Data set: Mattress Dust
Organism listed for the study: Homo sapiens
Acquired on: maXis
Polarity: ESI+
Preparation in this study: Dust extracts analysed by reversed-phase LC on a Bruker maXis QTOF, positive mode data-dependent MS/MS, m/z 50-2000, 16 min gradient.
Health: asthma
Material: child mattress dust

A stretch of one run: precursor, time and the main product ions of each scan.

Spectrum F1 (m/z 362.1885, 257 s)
strong (> 30 %): 158.9919 245.0630 319.1111 362.1860

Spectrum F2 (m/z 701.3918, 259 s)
strong (> 30 %): 701.3919

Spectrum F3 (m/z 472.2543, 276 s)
strong (> 30 %): 472.2542
medium (10–30 %): 469.7481
weak (≤ 10 %): 133.0856 144.0731 177.1065 221.1331 260.1524 469.2393 470.2374

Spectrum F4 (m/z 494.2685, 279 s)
strong (> 30 %): 494.2674
weak (≤ 10 %): 133.0833 144.0786 177.1099 262.1240 491.2542 491.7578 492.2538

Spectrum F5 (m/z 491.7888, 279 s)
strong (> 30 %): 133.0874 144.0756 166.0901 240.1020 321.1295

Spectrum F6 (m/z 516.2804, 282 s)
strong (> 30 %): 516.2812
weak (≤ 10 %): 133.0889 144.0760 177.1098 513.7682 514.2783

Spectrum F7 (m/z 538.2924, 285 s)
strong (> 30 %): 538.2922
weak (≤ 10 %): 133.0850 144.0736 535.2879 535.7853

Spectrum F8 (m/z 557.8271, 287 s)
strong (> 30 %): 133.0855 144.0764 166.0900 177.1085 188.1002

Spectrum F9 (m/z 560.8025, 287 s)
strong (> 30 %): 560.8068
medium (10–30 %): 166.0860 177.1085
weak (≤ 10 %): 133.0851

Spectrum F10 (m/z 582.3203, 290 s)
strong (> 30 %): 582.3204
weak (≤ 10 %): 133.0867 177.1082 580.3102

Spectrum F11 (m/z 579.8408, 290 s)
strong (> 30 %): 133.0840 144.0775 166.0899 177.1090 218.0947 265.1577

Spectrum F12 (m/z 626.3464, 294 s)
strong (> 30 %): 626.3463
medium (10–30 %): 133.0842 144.0775
weak (≤ 10 %): 177.1089 221.1341

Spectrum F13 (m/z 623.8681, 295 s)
strong (> 30 %): 133.0874 144.0742 166.0878 177.1114 188.0995 210.1112 221.1395 622.0358

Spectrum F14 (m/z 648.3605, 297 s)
strong (> 30 %): 648.3586
medium (10–30 %): 166.0895
weak (≤ 10 %): 144.0779 177.1079 188.1014 645.3494

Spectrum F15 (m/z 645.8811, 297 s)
strong (> 30 %): 133.0864 144.0746 166.0898 177.1114 188.1041 221.1381

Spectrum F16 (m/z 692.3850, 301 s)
strong (> 30 %): 692.3828
medium (10–30 %): 144.0739 177.1074
weak (≤ 10 %): 221.1369

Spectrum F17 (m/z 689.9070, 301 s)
strong (> 30 %): 133.0857 134.0897 144.0755 166.0878 177.1115 232.1265

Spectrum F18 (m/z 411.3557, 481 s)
strong (> 30 %): 125.0600 153.0536 170.0798
medium (10–30 %): 124.0745 152.0691 154.0581
weak (≤ 10 %): 169.0941 187.1066 282.2037 299.2335

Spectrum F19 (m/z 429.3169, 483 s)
strong (> 30 %): 429.3159
medium (10–30 %): 323.3122
weak (≤ 10 %): 287.1654 322.3095 324.3141

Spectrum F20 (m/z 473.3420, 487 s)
strong (> 30 %): 473.3424
weak (≤ 10 %): 113.9597 231.9378

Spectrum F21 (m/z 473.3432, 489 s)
strong (> 30 %): 473.3427
medium (10–30 %): 115.9637
weak (≤ 10 %): 113.9644 117.9601 183.0735 195.9169 471.3260

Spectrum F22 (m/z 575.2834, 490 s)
strong (> 30 %): 575.2839
weak (≤ 10 %): 455.3300 495.3315

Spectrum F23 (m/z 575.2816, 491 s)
strong (> 30 %): 575.2819
weak (≤ 10 %): 133.0822 455.3271 456.3383 495.3277

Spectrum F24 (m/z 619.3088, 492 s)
strong (> 30 %): 619.3073
weak (≤ 10 %): 265.0981 499.3558 500.3672

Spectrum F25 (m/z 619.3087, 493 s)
strong (> 30 %): 619.3082
weak (≤ 10 %): 142.9370 239.0835 499.3559 500.3579 539.3546 617.3702

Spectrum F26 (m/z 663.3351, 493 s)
strong (> 30 %): 663.3344
weak (≤ 10 %): 543.3831 544.3843 563.4078

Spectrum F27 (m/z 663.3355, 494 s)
strong (> 30 %): 663.3362
weak (≤ 10 %): 543.3834 544.3848 561.3904 562.3989 564.3942

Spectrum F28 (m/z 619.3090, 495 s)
strong (> 30 %): 619.3090
medium (10–30 %): 499.3604
weak (≤ 10 %): 500.3539 617.3682

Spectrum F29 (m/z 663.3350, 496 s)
strong (> 30 %): 663.3344
weak (≤ 10 %): 133.0848 371.1615 543.3828 544.3777 563.4141

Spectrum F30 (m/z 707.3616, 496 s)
strong (> 30 %): 707.3602
weak (≤ 10 %): 587.4087 588.4318 605.4206 606.4244 607.4308

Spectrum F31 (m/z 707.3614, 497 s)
strong (> 30 %): 707.3609
weak (≤ 10 %): 133.0846 587.4112 605.4206 606.4237 607.4279

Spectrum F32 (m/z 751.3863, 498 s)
strong (> 30 %): 751.3864
weak (≤ 10 %): 631.4412 649.4482 650.4440 651.4610 652.4578

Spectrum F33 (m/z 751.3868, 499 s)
strong (> 30 %): 751.3875
weak (≤ 10 %): 631.4335 649.4530 651.4540

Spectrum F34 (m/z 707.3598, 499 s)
strong (> 30 %): 707.3583
medium (10–30 %): 587.4156
weak (≤ 10 %): 177.1084 607.4214 608.4152

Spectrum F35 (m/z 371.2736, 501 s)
strong (> 30 %): 310.3067 371.2733
medium (10–30 %): 311.3092 354.3326
weak (≤ 10 %): 283.2563 355.3421

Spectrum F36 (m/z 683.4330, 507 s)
strong (> 30 %): 683.4349

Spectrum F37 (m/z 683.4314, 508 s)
strong (> 30 %): 683.4297

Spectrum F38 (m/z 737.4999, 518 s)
strong (> 30 %): 737.4991

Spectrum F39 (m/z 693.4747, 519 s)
strong (> 30 %): 693.4747
weak (≤ 10 %): 690.5202

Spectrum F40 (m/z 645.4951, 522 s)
strong (> 30 %): 133.0851 169.1934 177.1099 213.2225 221.1353 459.2736 627.4614
medium (10–30 %): 134.0918

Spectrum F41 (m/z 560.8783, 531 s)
strong (> 30 %): 133.0862 144.0765 177.1105 188.1006 289.1544 333.1885 413.2774
medium (10–30 %): 134.0875 166.0892 375.2031

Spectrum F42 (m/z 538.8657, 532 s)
strong (> 30 %): 133.0852 144.0743 177.1099 333.1909 340.3179
medium (10–30 %): 283.2610 289.1614 341.3109 377.2161 523.2711

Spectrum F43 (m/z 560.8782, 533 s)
strong (> 30 %): 133.0847 144.0746 177.1088 221.1426 421.2461

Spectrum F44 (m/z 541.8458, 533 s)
strong (> 30 %): 541.8441
medium (10–30 %): 283.2594 340.3159
weak (≤ 10 %): 133.0838 144.0753 177.1105 329.2022 333.1855 341.3202 377.2072

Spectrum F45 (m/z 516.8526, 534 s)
strong (> 30 %): 133.0851 144.0755 166.0885 177.1087 289.1614 333.1842 375.2095 377.2160
medium (10–30 %): 178.1162 413.2845

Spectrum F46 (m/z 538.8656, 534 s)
strong (> 30 %): 133.0852 144.0768 177.1142 333.1828 340.3201
medium (10–30 %): 123.1167 188.1033 377.2180

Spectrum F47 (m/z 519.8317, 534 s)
strong (> 30 %): 519.8307
medium (10–30 %): 517.3699
weak (≤ 10 %): 133.0867 162.9882 166.0888 177.1119 333.1824 357.2037 359.2088 377.2139

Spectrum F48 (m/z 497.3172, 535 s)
strong (> 30 %): 497.3159
weak (≤ 10 %): 133.0858 144.0760 177.1116 289.1592 333.1870 377.2092 419.2180 481.2624 494.8146

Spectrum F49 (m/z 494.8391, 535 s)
strong (> 30 %): 133.0858 144.0751 166.0885 177.1110 289.1591 333.1839 334.1883 377.2115
medium (10–30 %): 427.2044 481.2570

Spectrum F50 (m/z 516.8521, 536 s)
strong (> 30 %): 102.0660 133.0861 177.1115 188.0997 333.1821 377.2085
medium (10–30 %): 134.0871 166.0869 514.3724

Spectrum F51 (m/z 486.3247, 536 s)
strong (> 30 %): 133.0855 144.0741 177.1096 289.1616 333.1840 377.2136 399.2733 427.2031 481.2585

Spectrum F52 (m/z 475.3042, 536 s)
strong (> 30 %): 475.3028
medium (10–30 %): 473.3453
weak (≤ 10 %): 133.0862 144.0735 166.0896 177.1112 333.1854 377.2060 472.2981 472.8003

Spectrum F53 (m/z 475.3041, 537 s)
strong (> 30 %): 475.3027
medium (10–30 %): 144.0751 473.3388
weak (≤ 10 %): 133.0856 177.1102 289.1587 333.1859 377.2121 472.2944 472.8014

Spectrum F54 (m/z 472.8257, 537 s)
strong (> 30 %): 133.0852 144.0746 166.0905 177.1104 289.1602 333.1876 377.2116
medium (10–30 %): 233.0668 331.1690 419.2274

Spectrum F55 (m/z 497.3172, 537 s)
strong (> 30 %): 497.3165
medium (10–30 %): 144.0778
weak (≤ 10 %): 133.0855 142.9342 166.0841 377.2117 481.2544 494.2924 494.8051 495.2901

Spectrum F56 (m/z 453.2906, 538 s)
strong (> 30 %): 453.2906
medium (10–30 %): 144.0741
weak (≤ 10 %): 102.0668 133.0867 177.1069 377.2090 450.7960

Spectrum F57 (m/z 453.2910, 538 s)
strong (> 30 %): 453.2899
weak (≤ 10 %): 133.0851 144.0775 177.1090 188.0989 210.1114 289.1557 333.1881 377.2065 450.7901

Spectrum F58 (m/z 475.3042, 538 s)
strong (> 30 %): 475.3008
medium (10–30 %): 177.1120 473.3387
weak (≤ 10 %): 133.0856 144.0757 333.1881 377.2083

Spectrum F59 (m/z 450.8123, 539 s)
strong (> 30 %): 133.0842 134.0917 144.0761 177.1095 289.1531 333.1822 377.2134 419.2315 421.2437 437.2333

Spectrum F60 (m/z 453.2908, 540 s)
strong (> 30 %): 453.2886
weak (≤ 10 %): 133.0864 221.1342 437.2384
